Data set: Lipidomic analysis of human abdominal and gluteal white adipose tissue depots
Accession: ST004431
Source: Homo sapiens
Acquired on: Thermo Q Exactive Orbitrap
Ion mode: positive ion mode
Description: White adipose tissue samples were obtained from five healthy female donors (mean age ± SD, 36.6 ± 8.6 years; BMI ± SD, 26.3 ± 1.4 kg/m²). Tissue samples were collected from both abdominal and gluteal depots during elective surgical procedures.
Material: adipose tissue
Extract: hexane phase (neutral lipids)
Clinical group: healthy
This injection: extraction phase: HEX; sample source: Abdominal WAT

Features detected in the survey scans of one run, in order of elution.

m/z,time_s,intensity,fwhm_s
980.9217,1509,3.1e5,11
579.5361,1509,2.8e5,19
870.7571,1509,2.6e5,280
343.1319,1509,2.2e5,208
819.7290,1509,2.2e5,235
893.8004,1509,1.8e5,487
792.6729,1509,1.7e5,466
838.7850,1509,1.5e5,73
476.3592,1509,1.4e5,27
908.7894,1512,1.1e6,16
908.7772,1512,1.0e6,306
970.9164,1512,9.8e5,16
1159.0579,1512,8.1e5,24
488.3959,1512,7.2e5,593
864.8393,1512,6.3e5,16
1043.0134,1512,5.9e5,14
728.5169,1512,1.6e5,95
281.2115,1512,1.4e5,59
740.6399,1512,1.3e5,14
969.8254,1514,4.7e5,16
639.5768,1514,3.9e5,585
869.7944,1514,2.8e5,11
261.2216,1514,1.5e5,16
760.2221,1514,1.3e5,450
584.5263,1517,4.2e5,554
572.4896,1517,1.8e5,498
385.1788,1517,1.6e5,152
275.2011,1517,1.5e5,518
528.4262,1517,1.4e5,30
793.7126,1520,1.6e5,259
365.1061,1520,1.4e5,87
312.2252,1520,1.4e5,32
549.4145,1520,1.3e5,16
696.5770,1520,1.3e5,13
920.8624,1522,1.4e6,16
1133.0431,1522,5.0e5,19
925.8150,1522,3.4e5,19
892.7958,1522,2.8e5,496
758.2231,1522,2.7e5,564
950.8598,1522,2.4e5,19
1137.9951,1522,2.0e5,16
425.1352,1522,1.8e5,184
1017.9560,1525,1.2e6,19
1028.9568,1525,5.8e5,21
1061.8681,1525,4.8e5,16
689.6451,1525,2.5e5,16
932.9023,1525,2.2e5,19
313.3664,1525,1.6e5,452
770.8518,1525,1.6e5,79
684.2044,1528,3.8e5,509
998.9453,1528,1.8e5,11
267.2324,1528,1.7e5,520
364.3428,1528,1.3e5,431
977.8864,1531,8.5e5,13
949.8569,1531,4.1e5,19
810.7538,1531,1.7e5,466
871.8092,1533,1.1e6,16
943.8118,1533,1.7e5,11
439.1512,1533,1.6e5,87
298.3475,1533,1.4e5,442
862.7495,1533,1.2e5,30
962.9936,1536,3.6e5,11
890.7812,1536,3.4e5,519
283.2637,1536,3.1e5,535
285.2430,1536,2.4e5,549
927.8359,1539,1.3e6,21
482.4064,1539,5.7e5,601
1035.8601,1539,4.7e5,24
403.2335,1539,3.0e5,575
963.8333,1539,2.6e5,11
587.5468,1539,1.7e5,450
486.3800,1539,1.3e5,322
739.6287,1539,1.3e5,27
952.8770,1541,7.9e5,24
605.5518,1541,1.5e5,33
918.8874,1547,6.8e5,16
923.8425,1547,4.0e5,16
1042.9760,1549,1.3e6,19
951.8733,1549,1.1e6,24
948.9280,1549,5.0e5,22
1047.9315,1549,3.7e5,19
1023.8736,1549,2.3e5,11
726.6249,1549,1.2e5,27
325.2014,1549,1.2e5,19
1068.9913,1549,1.2e5,11
861.7760,1552,1.1e5,41
883.7700,1555,9.2e5,312
436.3431,1555,4.7e5,328
877.7293,1555,4.5e5,373
851.7135,1555,3.9e5,373
897.7313,1555,3.6e5,458
903.7469,1555,2.7e5,352
923.7446,1555,1.7e5,418
892.8335,1555,1.6e5,68
651.8679,1555,1.4e5,109
830.7305,1555,1.3e5,250
826.7778,1555,1.3e5,54
845.7447,1555,1.2e5,19
801.6963,1555,1.2e5,24
799.6807,1558,1.7e5,306
1187.0935,1558,1.5e5,11
261.1113,1558,1.2e5,49
997.8580,1560,2.7e5,14
865.7698,1560,1.2e5,290
925.8569,1563,1.1e6,17
957.8271,1563,6.1e5,19
344.2439,1563,1.2e5,41
895.7152,1566,2.5e5,343
437.3467,1566,1.5e5,120
340.2937,1566,1.4e5,439
626.8460,1566,1.3e5,55
319.2849,1566,1.1e5,33
852.7158,1569,2.2e5,314
898.7364,1569,1.8e5,341
869.6988,1569,1.2e5,22
328.3581,1569,1.0e5,22
1037.8893,1571,5.6e5,13
558.5108,1571,1.9e5,541
641.8391,1571,1.5e5,90
1161.0776,1571,1.1e5,16
829.7260,1574,2.3e5,317
655.5717,1574,1.1e5,22
479.2630,1574,1.1e5,33
652.5536,1574,1.0e5,38
879.7434,1576,1.7e6,386
853.7274,1576,9.7e5,376
905.7608,1576,8.4e5,400
827.7114,1576,5.2e5,336
826.7000,1576,1.9e5,413
918.8116,1576,1.8e5,455
973.9382,1576,1.2e5,11
709.8269,1576,1.1e5,27
750.7949,1576,9.7e4,33
950.9128,1579,7.4e5,41
955.8680,1579,2.9e5,41
899.8419,1579,2.9e5,19
431.9183,1579,1.3e5,41
552.1980,1579,1.0e5,22
894.8876,1582,3.5e5,22
1011.8738,1585,7.3e5,17
1030.9761,1590,5.8e5,19
946.9194,1590,2.2e5,14
1035.9314,1593,2.2e5,14
301.9010,1593,1.2e5,41
974.9503,1596,5.7e5,19
979.9048,1596,3.8e5,17
726.6251,1596,1.1e5,36
359.8596,1599,1.1e5,231
544.4240,1601,9.5e4,19
855.8316,1604,5.3e5,16
569.4349,1604,9.8e4,16
1004.9603,1607,1.7e6,14
969.8845,1607,8.7e5,25
1009.9160,1607,5.6e5,16
953.8888,1607,4.4e5,14
868.8511,1607,1.9e5,14
537.5371,1607,1.6e5,336
894.8648,1607,1.2e5,11
252.2043,1607,9.0e4,25
948.9341,1609,8.7e5,14
1049.9471,1609,7.1e5,14
1151.1076,1609,3.0e5,14
685.2051,1609,2.6e5,514
897.7777,1609,1.0e5,67
1071.0074,1612,3.4e5,14
759.2243,1612,1.8e5,501
263.0821,1612,1.2e5,251
1125.0923,1615,2.0e5,11
448.3516,1615,1.1e5,96
267.1596,1615,8.8e4,19
548.5053,1618,8.5e5,458
699.2573,1618,2.4e5,511
336.3114,1618,1.3e5,439
702.5381,1618,1.0e5,19
978.9440,1620,3.8e5,30
610.1857,1620,3.6e5,519
922.9182,1620,2.3e5,11
686.2031,1620,1.8e5,474
312.3267,1620,1.7e5,471
571.4618,1620,1.3e5,420
550.2191,1620,9.6e4,40
1023.9312,1623,1.2e6,14
284.2954,1623,4.5e5,525
655.3370,1623,9.9e4,30
337.2358,1623,9.7e4,19
251.1859,1626,9.9e5,585
663.4552,1626,7.7e5,522
698.2565,1626,3.9e5,509
1059.0075,1626,3.6e5,14
447.3479,1626,3.5e5,503
280.1631,1626,3.2e5,493
614.4836,1626,2.6e5,551
892.8347,1626,1.5e5,65
933.7948,1626,1.1e5,41
835.7606,1626,1.1e5,78
648.4639,1626,1.1e5,92
871.7609,1626,1.0e5,89
291.8722,1626,1.0e5,86
665.4622,1626,1.0e5,30
532.3860,1626,9.9e4,49
861.7758,1626,9.9e4,30
279.1806,1626,9.3e4,30
418.2444,1629,1.4e6,588
328.0821,1629,3.5e5,469
772.2753,1629,1.3e5,434
513.4203,1629,1.1e5,214
272.2226,1629,1.1e5,347
302.2333,1629,9.3e4,78
371.3164,1631,1.1e6,511
556.4428,1631,3.3e5,585
420.3199,1631,2.2e5,474
565.5684,1631,2.1e5,386
838.7858,1631,1.1e5,94
845.7446,1634,1.1e5,127
544.4244,1634,9.2e4,13
925.8075,1634,8.9e4,35
251.0473,1637,7.7e5,506
1032.9918,1637,3.2e5,21
549.5090,1637,3.2e5,426
277.1288,1637,2.3e5,543
647.4604,1637,2.2e5,488
992.9600,1639,7.4e5,16
284.9619,1639,3.7e5,401
314.1474,1639,3.4e5,466
997.9161,1639,2.4e5,16
452.3229,1642,8.4e5,588
1073.0232,1642,6.2e5,16
1077.9794,1642,2.1e5,11
341.2330,1642,9.2e4,27
1153.1229,1645,1.7e5,19
628.4994,1645,1.3e5,355
531.4097,1645,1.0e5,240
369.2642,1645,8.9e4,29
279.1597,1647,1.7e6,503
446.2759,1647,1.5e6,585
855.7423,1647,9.6e5,381
419.3165,1647,7.6e5,501
854.7308,1647,5.7e5,365
624.2376,1647,4.1e5,506
468.3908,1647,4.1e5,525
646.3812,1647,3.8e5,562
825.6964,1647,3.3e5,354
408.3694,1647,2.5e5,562
637.3066,1647,2.2e5,485
257.1905,1647,1.9e5,469
433.3324,1647,1.8e5,488
314.2777,1647,1.6e5,514
377.3271,1647,1.2e5,360
301.9009,1647,1.1e5,320
656.5830,1647,9.3e4,35
644.4952,1650,1.3e5,410
614.5682,1650,1.2e5,387
459.3033,1650,1.1e5,127
478.1794,1650,1.1e5,19
702.5379,1650,1.0e5,263
289.1792,1650,9.0e4,27
553.4616,1650,8.5e4,16
1047.0075,1653,6.7e5,16
1051.9627,1653,2.5e5,11
552.1983,1653,1.2e5,358
861.7757,1653,1.1e5,24
416.3549,1653,9.2e4,45
328.0121,1655,1.8e5,447
619.3535,1655,9.3e4,29
329.0057,1658,1.6e6,496
369.1258,1658,9.1e5,506
557.4463,1658,8.9e4,29
272.2590,1661,7.0e5,588
801.6960,1661,1.2e5,135
252.9977,1663,2.4e5,503
611.1863,1663,2.1e5,525
626.2372,1663,1.7e5,477
469.3940,1663,1.4e5,396
337.2166,1663,1.0e5,35
325.2380,1663,9.6e4,73
754.6558,1663,9.0e4,43
282.2799,1663,8.4e4,29
454.2941,1663,7.9e4,21
327.0787,1666,1.7e6,501
313.1440,1666,1.5e6,498
664.4587,1666,3.9e5,588
427.8475,1666,1.9e5,428
256.2640,1666,1.8e5,485
388.3432,1666,1.7e5,428
826.7777,1666,1.0e5,59
271.1901,1666,8.8e4,19
1020.9914,1669,1.1e5,11
698.5945,1669,9.6e4,61
341.0944,1669,9.2e4,29
252.2043,1671,9.8e4,112
315.2728,1671,9.6e4,40
376.2702,1674,1.8e5,458
665.4622,1674,9.5e4,83
327.0088,1677,1.7e6,469
273.1855,1677,3.0e5,466
363.2536,1677,1.7e5,420
333.3007,1677,9.9e4,176
258.2070,1677,9.8e4,40
1075.0390,1682,2.0e5,11
319.2850,1682,1.2e5,339
358.2013,1682,8.0e4,27
495.8351,1685,1.5e5,393
252.0507,1685,1.2e5,374
437.3468,1685,1.0e5,88
267.1961,1687,8.3e5,533
334.8375,1687,8.6e4,53
550.2193,1687,8.3e4,27
312.3630,1690,6.1e5,656
255.2324,1690,3.2e5,546
315.2537,1690,1.5e5,423
308.2802,1690,1.5e5,401
258.1366,1690,9.5e4,40
372.3204,1693,2.7e5,503
400.8284,1693,2.0e5,396
612.1841,1693,1.5e5,418
287.2223,1693,1.3e5,407
497.4256,1693,9.6e4,48
556.4946,1693,8.2e4,21
267.1725,1695,2.0e5,527
299.2223,1695,1.1e5,344
896.7210,1695,1.0e5,72
285.2988,1695,9.5e4,43
310.2389,1695,8.3e4,27
305.1738,1695,7.9e4,21
618.3498,1698,2.8e5,575
553.4616,1698,8.7e4,32
425.1355,1698,8.1e4,27
453.3992,1698,8.1e4,19
251.0007,1701,3.2e5,466
273.2624,1701,1.4e5,436
335.2213,1701,1.1e5,374
340.9296,1701,9.7e4,27
252.1893,1703,1.6e5,450
429.8444,1703,1.1e5,278
325.2379,1703,1.1e5,85
866.7758,1703,8.1e4,24
293.1969,1706,1.5e5,458
381.2259,1706,9.8e4,67
363.3112,1706,8.9e4,32
265.2168,1711,2.2e5,541
536.1669,1711,2.0e5,434
527.4358,1711,1.5e5,450
270.2798,1711,1.4e5,377
269.1753,1711,1.2e5,380
655.3371,1711,1.1e5,138
388.2552,1711,9.9e4,83
341.2692,1711,8.2e4,19
422.3273,1714,2.3e5,245
563.8229,1714,1.3e5,349
275.2587,1717,1.9e5,490
263.1649,1717,1.1e5,192
341.0944,1717,8.2e4,32
438.3799,1719,5.3e5,653
425.3657,1719,1.3e5,428
552.4118,1719,1.0e5,104
889.8072,1719,9.9e4,35
297.2067,1719,9.4e4,61
291.8721,1719,8.7e4,13
475.3109,1722,1.0e5,168
281.2481,1725,3.8e5,557
328.3581,1725,1.2e5,339
453.3989,1725,9.0e4,16
452.2350,1725,8.8e4,24
331.0028,1733,5.2e5,503
411.1730,1733,1.7e5,477
470.8131,1733,1.7e5,355
801.6960,1733,1.1e5,43
686.4405,1733,1.0e5,64
919.8154,1733,9.4e4,59
257.1001,1735,1.2e5,363
474.3437,1735,8.7e4,32
416.3548,1735,8.6e4,32
742.7630,1735,8.3e4,27
836.7348,1738,1.0e5,29
478.1793,1738,9.2e4,51
310.2099,1738,8.3e4,16
263.2012,1738,7.9e4,16
402.8253,1741,1.9e5,391
330.0091,1741,1.7e5,453
592.5425,1741,1.2e5,366
777.8141,1741,1.1e5,32
288.9559,1741,1.1e5,315
279.1806,1741,1.0e5,88
363.1724,1741,9.4e4,144
285.2988,1741,8.9e4,43
550.2191,1741,8.3e4,35
424.2036,1743,1.0e5,98
259.1910,1746,1.7e5,482
351.2534,1746,1.1e5,360
468.8162,1749,1.8e5,360
327.2172,1749,9.9e4,61
371.1020,1749,9.0e4,40
698.5942,1749,8.4e4,32
508.3860,1754,1.0e5,29
329.2524,1757,1.0e5,216
507.8605,1757,9.0e4,29
518.3707,1762,1.2e5,324
342.2643,1762,9.3e4,27
297.2066,1762,9.0e4,35
754.6548,1762,8.9e4,24
